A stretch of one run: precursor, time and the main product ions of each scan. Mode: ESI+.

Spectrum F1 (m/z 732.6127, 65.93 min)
strong (>30%): 715.7279
medium (5-30%): 184.1282 373.3447 593.2611 607.5251 673.2898 714.8665 716.6228
weak (<5%): 213.1351 419.3709 445.3152 579.5092

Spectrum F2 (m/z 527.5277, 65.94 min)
strong (>30%): 455.6779 509.6232
medium (5-30%): 121.0761 262.2205 287.1451 365.2184 471.3359 511.3736
weak (<5%): 325.1346 453.5227

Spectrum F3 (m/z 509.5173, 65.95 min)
strong (>30%): 455.4754 509.5166
medium (5-30%): 434.4492 435.4777 454.4903
weak (<5%): 417.4449

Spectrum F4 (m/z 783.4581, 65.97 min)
strong (>30%): 407.3905 409.4751 766.3094
medium (5-30%): 184.0341 340.0201 341.1287 342.0122 389.4316 390.4417 724.5857 764.2092 765.1238

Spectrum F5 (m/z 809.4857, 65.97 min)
strong (>30%): 184.1537 523.5656 729.6287
medium (5-30%): 305.8253 371.3036 443.2553 451.0085 479.5503 500.9213 529.5640 561.3954 590.5129 624.7589 626.7654 629.7061 646.5424 664.5045 711.3445 712.4832 749.7465 750.6327

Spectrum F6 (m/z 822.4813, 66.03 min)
strong (>30%): 292.1789 642.7294 654.2333 787.0610 804.2527
medium (5-30%): 265.1098 436.3921 580.6827 663.5842

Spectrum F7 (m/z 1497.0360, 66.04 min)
strong (>30%): 871.4872 872.5345 897.6763 898.5640 899.5833 900.6661 921.5283
medium (5-30%): 575.5207 597.5712 598.6691 623.5668 625.7085 626.6469 853.5736 854.6465 873.6326 874.5747 875.4705 876.6141 877.6584 881.6381 882.4945 893.4656 894.6167 903.5658 904.4762 922.5402 1240.9849

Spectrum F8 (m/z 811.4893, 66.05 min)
strong (>30%): 184.0551 631.7612 713.4235
medium (5-30%): 185.1058 619.7064 628.7093 630.7462 633.8541 648.7371 649.7058 751.7458 752.5784 753.5002 768.8066 792.8835 793.7366 794.7563
weak (<5%): 627.5747 767.6396 795.9720

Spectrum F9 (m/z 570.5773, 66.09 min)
strong (>30%): 437.8299 462.6525 483.4315 533.5920 534.7148 552.7053 553.7114
medium (5-30%): 185.1873 194.0726 283.2913 340.2422 382.1250 444.4436 453.7051 461.7823 480.7414 486.3962 498.3331 510.4776 535.5089 555.1926

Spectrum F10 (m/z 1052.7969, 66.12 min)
strong (>30%): 869.7982 993.7478
medium (5-30%): 413.1588 430.5080 526.4551 549.6801 766.7244 868.7180 955.9237 992.7074 995.8025 1007.5746 1024.1372 1025.1954 1035.1829
weak (<5%): 544.4260 624.4386

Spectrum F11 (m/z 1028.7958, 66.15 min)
strong (>30%): 943.8134 971.6747 972.7592 986.0471 998.7490 1010.8578
medium (5-30%): 265.1711 366.4150 590.2797 645.9450 651.6393 671.7183 761.8822 774.2847 775.6323 840.9667 878.7227 887.9714 892.8715 973.8932 997.6034 1011.5732 1016.8384
weak (<5%): 970.5115

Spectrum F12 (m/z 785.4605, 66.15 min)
strong (>30%): 184.0140 361.8647 391.4462 409.4915 422.4531 726.5564 742.3932 750.3021 767.7257 768.6121
medium (5-30%): 379.3495 410.4573 479.5412 533.5783 603.0462 667.4264 743.7048 770.6952

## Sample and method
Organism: Mus musculus
MS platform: LTQ Orbitrap Velos
Preparation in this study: MPLEx chloroform/methanol extraction of homogenized cortex, lipid phase analysed by reversed-phase LC-MS/MS (C18 HSS T3 150 mm column), positive mode, LTQ Orbitrap Velos.
Sample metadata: extract: MPLEx chloroform/methanol, lipid phase; strain: C57BL/6J; material: brain cortex; time: 6 days; method: LC-MS/MS lipidomics, positive mode, C18 150 mm; treatment: mock (PBS)
Data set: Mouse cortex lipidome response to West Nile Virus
